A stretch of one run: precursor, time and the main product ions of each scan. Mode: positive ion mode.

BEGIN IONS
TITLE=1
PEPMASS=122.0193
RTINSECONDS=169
122.019 100
97.008 30
99.003 13
78.997 8
60.987 4
104.008 3
80.993 3
END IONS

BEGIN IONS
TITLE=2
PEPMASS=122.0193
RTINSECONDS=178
122.019 100
97.008 31
99.003 13
78.997 9
60.987 4
104.009 4
80.993 4
END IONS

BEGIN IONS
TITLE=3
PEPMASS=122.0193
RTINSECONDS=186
122.019 100
97.008 21
78.997 14
99.003 11
60.987 7
80.993 4
104.009 4
END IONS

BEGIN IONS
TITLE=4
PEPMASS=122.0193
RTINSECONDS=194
122.019 100
97.008 30
99.003 13
78.997 9
60.987 4
104.009 4
80.993 4
END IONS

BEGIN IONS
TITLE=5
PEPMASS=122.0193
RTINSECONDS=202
122.019 100
97.008 29
99.003 13
78.997 8
60.987 4
104.009 3
80.993 3
END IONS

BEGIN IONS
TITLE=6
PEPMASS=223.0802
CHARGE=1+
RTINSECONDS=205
223.080 100
199.996 73
176.981 66
194.992 11
149.837 5
50.027 4
END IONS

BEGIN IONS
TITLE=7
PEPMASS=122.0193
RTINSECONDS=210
122.019 100
97.008 32
99.003 14
78.997 8
60.987 4
104.008 3
80.993 3
END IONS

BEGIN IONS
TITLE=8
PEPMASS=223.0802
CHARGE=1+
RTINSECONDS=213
223.081 100
176.981 48
199.997 39
194.992 4
201.962 4
148.121 3
133.174 3
104.916 3
92.096 3
80.018 3
END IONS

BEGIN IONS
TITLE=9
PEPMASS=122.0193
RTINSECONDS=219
122.019 100
97.008 31
99.003 12
78.997 8
104.009 4
60.987 4
80.993 3
END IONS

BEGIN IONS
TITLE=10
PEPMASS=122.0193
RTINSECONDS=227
122.019 100
97.008 17
78.997 13
60.987 9
99.003 9
80.993 7
104.009 4
120.024 1
88.023 1
END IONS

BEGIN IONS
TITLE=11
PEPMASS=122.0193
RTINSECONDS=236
122.019 100
97.008 20
78.997 14
99.003 11
60.987 8
104.009 5
80.993 3
END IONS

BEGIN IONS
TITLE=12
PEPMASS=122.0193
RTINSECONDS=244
122.019 100
97.008 20
78.997 15
99.003 12
60.987 10
104.009 5
80.993 5
118.858 1
END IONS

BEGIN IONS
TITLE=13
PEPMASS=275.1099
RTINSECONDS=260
275.110 100
252.036 16
270.045 8
229.020 2
232.192 2
257.021 2
242.233 2
247.030 2
81.968 2
128.059 2
END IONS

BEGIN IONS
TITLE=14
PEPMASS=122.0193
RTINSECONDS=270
122.019 100
97.008 34
99.003 14
78.997 7
79.018 3
104.009 3
56.965 3
60.987 2
80.993 2
88.023 2
END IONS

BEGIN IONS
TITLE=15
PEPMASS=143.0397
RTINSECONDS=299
120.024 100
97.008 47
79.018 36
114.115 19
70.013 14
78.997 14
88.023 13
56.965 11
102.013 9
102.022 7
END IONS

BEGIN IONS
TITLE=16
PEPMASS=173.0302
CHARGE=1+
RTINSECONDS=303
150.014 100
122.019 57
132.004 22
99.003 20
104.009 16
80.993 6
END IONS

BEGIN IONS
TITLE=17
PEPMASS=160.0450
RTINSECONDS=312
137.029 100
56.965 36
146.034 26
113.964 25
128.024 25
56.943 17
72.937 7
131.974 7
83.060 5
END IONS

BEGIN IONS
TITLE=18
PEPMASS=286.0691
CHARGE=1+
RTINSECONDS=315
263.053 100
261.058 44
286.069 26
245.042 13
262.928 10
217.068 8
135.066 4
END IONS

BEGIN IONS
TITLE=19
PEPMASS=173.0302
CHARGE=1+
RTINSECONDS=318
150.014 100
122.019 80
99.003 34
132.004 21
97.008 8
104.009 5
80.993 5
END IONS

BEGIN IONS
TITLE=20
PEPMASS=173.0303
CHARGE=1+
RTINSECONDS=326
150.014 100
122.019 76
99.003 29
132.004 23
97.008 8
104.009 5
80.993 4
173.030 4
END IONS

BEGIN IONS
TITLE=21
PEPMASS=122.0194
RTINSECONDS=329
122.019 100
97.008 33
79.018 15
99.003 13
56.965 11
88.023 8
78.997 7
70.013 5
60.987 4
104.009 3
END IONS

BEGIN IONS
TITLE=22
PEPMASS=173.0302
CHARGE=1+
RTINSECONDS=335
150.014 100
122.019 76
99.003 28
132.004 22
97.008 7
104.008 6
80.993 6
END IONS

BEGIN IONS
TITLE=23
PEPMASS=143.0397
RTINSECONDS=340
120.024 100
79.018 89
97.008 50
88.023 34
56.965 29
70.013 21
114.115 17
78.997 13
102.013 7
102.022 6
END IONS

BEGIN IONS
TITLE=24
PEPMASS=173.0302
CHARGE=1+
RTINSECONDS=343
150.014 100
122.019 82
99.003 30
132.004 22
97.008 7
80.993 6
104.009 5
END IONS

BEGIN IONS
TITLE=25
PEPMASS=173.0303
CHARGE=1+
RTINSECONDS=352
150.014 100
122.020 68
132.004 25
99.003 21
80.993 5
104.009 5
END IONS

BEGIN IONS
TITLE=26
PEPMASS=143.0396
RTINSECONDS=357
79.018 100
120.024 91
97.008 44
88.023 37
56.965 34
70.013 26
114.115 19
78.997 13
102.013 6
102.022 6
END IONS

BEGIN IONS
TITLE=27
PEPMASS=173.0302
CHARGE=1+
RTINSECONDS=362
150.014 100
122.019 80
99.003 32
132.004 18
97.008 6
104.009 4
END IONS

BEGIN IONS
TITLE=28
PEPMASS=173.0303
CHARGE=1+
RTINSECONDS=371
150.014 100
122.019 71
99.003 23
132.004 21
104.009 9
80.993 7
END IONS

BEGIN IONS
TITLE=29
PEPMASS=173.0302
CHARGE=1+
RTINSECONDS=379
150.014 100
122.019 86
99.003 33
132.004 22
104.009 6
97.008 6
80.993 6
END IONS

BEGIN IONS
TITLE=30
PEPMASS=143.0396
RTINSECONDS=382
79.018 100
120.024 82
97.008 42
88.023 37
56.965 32
70.013 28
114.115 14
78.997 13
60.958 6
102.013 6
END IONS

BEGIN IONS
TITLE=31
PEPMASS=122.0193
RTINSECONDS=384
122.019 100
97.008 38
79.018 27
56.965 21
99.003 14
88.023 11
78.997 9
70.013 6
60.987 3
104.009 3
END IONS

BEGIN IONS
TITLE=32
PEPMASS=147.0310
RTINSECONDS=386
124.015 100
119.049 50
91.054 42
142.026 7
60.987 5
END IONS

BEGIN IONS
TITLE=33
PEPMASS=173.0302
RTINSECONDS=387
150.014 100
122.019 72
99.003 31
132.004 22
104.009 7
97.008 5
80.993 4
END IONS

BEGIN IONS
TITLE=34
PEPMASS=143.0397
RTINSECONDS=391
79.018 100
120.024 75
88.023 49
56.965 33
70.013 33
97.008 22
78.997 17
60.987 10
114.116 9
102.013 6
END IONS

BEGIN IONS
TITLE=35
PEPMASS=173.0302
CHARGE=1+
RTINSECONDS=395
150.014 100
122.019 87
99.003 33
132.004 22
97.008 8
104.008 6
80.993 5
END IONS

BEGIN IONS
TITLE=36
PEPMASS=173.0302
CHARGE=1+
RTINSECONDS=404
150.014 100
122.019 81
99.003 32
132.004 20
97.008 7
80.993 6
104.009 6
149.980 4
END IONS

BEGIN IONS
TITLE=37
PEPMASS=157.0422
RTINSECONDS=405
157.042 100
120.077 89
119.069 39
92.058 9
END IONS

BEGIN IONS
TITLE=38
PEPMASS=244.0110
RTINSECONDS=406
244.011 100
157.043 32
203.048 26
156.039 14
120.076 13
202.045 8
119.068 2
118.065 2
186.021 2
106.961 1
END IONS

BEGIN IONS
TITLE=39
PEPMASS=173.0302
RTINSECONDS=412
150.014 100
122.019 78
99.003 30
132.004 20
97.008 6
104.009 5
80.993 5
END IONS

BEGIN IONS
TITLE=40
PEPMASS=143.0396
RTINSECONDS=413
79.018 100
120.024 73
97.008 42
88.023 40
56.965 32
70.013 27
114.115 16
78.997 10
102.013 6
60.958 6
END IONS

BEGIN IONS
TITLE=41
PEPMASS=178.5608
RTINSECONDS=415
144.037 100
56.965 73
135.031 60
111.055 36
92.986 30
74.975 15
110.997 13
153.042 11
97.992 10
149.083 8
END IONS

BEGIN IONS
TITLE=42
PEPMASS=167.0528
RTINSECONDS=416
84.960 100
56.965 16
144.037 14
102.970 9
92.986 5
111.056 5
135.031 4
END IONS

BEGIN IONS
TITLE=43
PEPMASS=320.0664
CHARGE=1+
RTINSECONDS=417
84.960 100
297.051 87
315.062 27
279.040 23
56.965 8
311.103 5
102.970 5
232.072 5
240.936 5
END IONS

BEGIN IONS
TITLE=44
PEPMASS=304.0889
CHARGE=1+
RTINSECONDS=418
281.073 100
271.089 39
299.084 31
253.078 30
263.061 14
195.088 8
281.042 4
235.068 4
END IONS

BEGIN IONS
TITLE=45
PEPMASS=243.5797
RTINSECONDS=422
232.072 100
223.067 29
241.077 23
214.062 22
56.965 11
135.032 7
84.960 6
64.031 5
END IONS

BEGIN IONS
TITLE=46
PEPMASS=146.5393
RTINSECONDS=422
124.015 100
142.026 21
97.008 14
102.989 7
99.003 5
END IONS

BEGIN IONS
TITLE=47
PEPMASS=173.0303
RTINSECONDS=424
150.014 100
122.019 62
99.003 24
132.004 22
80.993 7
126.999 6
104.009 5
60.987 5
119.046 4
END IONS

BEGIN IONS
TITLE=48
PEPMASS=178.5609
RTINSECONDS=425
56.965 100
144.037 82
92.986 72
111.055 41
135.031 34
74.975 30
110.997 14
153.043 13
118.029 10
140.002 8
END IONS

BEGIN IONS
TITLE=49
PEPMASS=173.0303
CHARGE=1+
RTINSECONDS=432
150.014 100
122.019 78
99.003 31
132.004 21
97.008 8
104.008 6
80.993 5
173.030 4
END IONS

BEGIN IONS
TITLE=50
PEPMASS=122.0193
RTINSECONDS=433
122.019 100
97.008 35
79.018 32
56.965 22
88.023 15
99.004 14
78.997 9
70.013 7
80.993 4
60.987 3
END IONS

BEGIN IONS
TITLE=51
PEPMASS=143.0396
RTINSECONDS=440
79.018 100
120.024 67
88.023 38
97.008 34
70.013 31
56.965 30
114.115 14
78.997 10
102.013 5
60.958 5
END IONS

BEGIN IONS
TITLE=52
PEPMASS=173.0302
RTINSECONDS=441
150.014 100
122.019 70
99.003 29
132.004 26
80.993 5
104.009 5
169.818 4
END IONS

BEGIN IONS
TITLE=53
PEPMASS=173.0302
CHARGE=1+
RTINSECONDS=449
150.014 100
122.019 84
99.003 28
132.004 24
97.008 8
104.009 6
80.993 4
END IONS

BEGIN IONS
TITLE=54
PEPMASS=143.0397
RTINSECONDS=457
79.018 100
120.024 75
97.008 37
88.023 35
56.965 34
70.013 32
114.115 14
78.997 11
102.022 6
102.013 5
END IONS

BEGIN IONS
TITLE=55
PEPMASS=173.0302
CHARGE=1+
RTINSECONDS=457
150.014 100
122.019 78
99.003 27
132.004 23
97.008 8
80.993 5
104.009 5
END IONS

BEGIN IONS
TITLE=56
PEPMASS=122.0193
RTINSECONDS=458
122.019 100
79.018 22
97.008 19
56.965 18
88.023 11
78.997 11
99.003 10
60.987 5
70.013 5
92.095 3
END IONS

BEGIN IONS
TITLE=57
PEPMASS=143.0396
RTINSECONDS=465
79.018 100
120.024 74
97.008 35
56.965 34
88.023 30
70.013 22
114.115 13
78.997 10
102.022 7
102.013 6
END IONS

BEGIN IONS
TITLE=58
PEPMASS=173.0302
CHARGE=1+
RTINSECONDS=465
150.014 100
122.019 78
99.003 31
132.004 21
97.008 7
104.009 6
80.993 4
END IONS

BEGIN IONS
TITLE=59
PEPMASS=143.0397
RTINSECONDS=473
79.018 100
120.024 71
88.023 40
97.008 33
56.965 31
70.013 27
114.115 14
78.997 8
61.007 5
60.958 4
END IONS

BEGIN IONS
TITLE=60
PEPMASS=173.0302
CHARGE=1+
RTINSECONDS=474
150.014 100
122.019 81
99.003 33
132.004 24
104.009 6
97.008 6
80.993 5
END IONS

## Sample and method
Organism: Camellia sinensis
MS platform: Thermo Q-Exactive Focus
Preparation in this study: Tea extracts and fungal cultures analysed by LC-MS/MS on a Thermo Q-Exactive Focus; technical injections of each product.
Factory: China Tea (Hunan) Anhua 1st Factory Co. Ltd
Time: 2 years storage
Treatment: Tian-jian tea
Material: dark tea leaves
Study: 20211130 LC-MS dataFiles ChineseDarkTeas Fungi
